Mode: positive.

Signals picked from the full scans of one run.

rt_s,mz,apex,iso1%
429,450.307,7.2e3,-
429,706.522,5.4e3,-
430,472.367,5.4e3,-
430,234.037,6.1e3,-
430,427.302,5.2e3,-
431,605.546,5.3e3,-
431,69.994,5.0e3,-
431,546.484,9.9e3,35
431,409.166,6.8e3,26
432,325.200,2.1e4,32
432,357.144,8.0e3,21
432,359.150,3.0e4,22
432,347.194,1.5e4,21
432,303.545,4.9e3,-
432,727.566,1.9e4,24
432,422.727,8.6e3,28
432,388.393,6.9e3,27
432,744.580,5.5e3,-
432,779.536,5.2e3,-
432,604.202,4.6e3,-
433,798.526,5.3e3,-
433,504.779,5.3e3,-
433,766.552,4.7e3,-
433,781.558,1.5e4,-
433,502.259,1.0e4,-
433,752.525,7.1e3,-
433,261.130,4.9e3,-
433,525.255,4.9e3,-
433,467.942,2.8e4,-
433,484.250,1.8e4,-
433,926.559,6.0e3,44
433,794.590,5.9e3,-
433,834.599,5.9e3,-
433,427.256,5.8e3,-
433,736.935,5.6e3,90
433,666.478,5.4e3,-
433,991.573,5.0e3,59
433,513.263,4.9e3,77
433,312.326,3.6e4,21
433,522.248,3.3e4,29
433,969.594,3.2e4,51
433,931.648,2.6e4,45
433,392.291,2.1e4,23
433,477.313,2.0e4,48
433,469.111,1.8e4,-
433,450.331,1.5e4,23
433,470.682,1.1e4,-
433,471.836,1.1e4,-
433,265.166,1.0e4,44
433,953.621,1.0e4,62
433,478.318,1.0e4,-
433,975.607,9.6e3,51
433,423.285,9.1e3,22
433,987.566,9.0e3,47
433,244.651,8.7e3,-
433,567.271,7.9e3,-
433,506.296,7.4e3,-
433,735.415,7.3e3,44
433,282.143,6.6e3,-
433,716.591,6.5e3,61
433,926.546,6.1e3,-
433,991.590,6.0e3,-
433,734.566,6.0e3,-
433,731.606,5.2e3,-
434,253.652,1.7e4,29
434,731.596,5.3e3,60
434,706.588,5.1e3,-
434,603.926,4.8e3,39
434,425.302,4.7e3,38
434,456.623,4.5e3,-
434,271.616,4.5e3,-
434,534.301,1.0e4,37
434,868.539,5.3e3,-
434,473.293,5.2e3,-
434,274.168,5.1e3,-
434,865.520,4.7e3,57
435,482.419,3.6e4,27
435,565.263,4.7e3,-
435,867.538,1.1e4,52
435,379.283,7.4e3,33
435,741.530,6.0e3,-
435,273.663,5.9e3,-
435,401.263,4.7e3,-
435,274.673,9.4e3,-
435,893.556,6.1e3,62
435,889.525,4.5e3,-
436,445.120,6.6e3,42
436,485.111,1.8e4,38
436,564.262,1.2e4,-
436,282.635,1.2e4,-
436,234.040,6.5e3,-
436,342.307,5.0e3,-
436,104.106,1.2e4,-
437,548.296,3.6e4,-
437,354.293,5.9e3,-
437,279.233,3.1e4,18
437,317.178,7.2e3,-
437,798.541,5.0e3,-
437,341.303,2.0e4,-
438,549.298,8.5e3,-
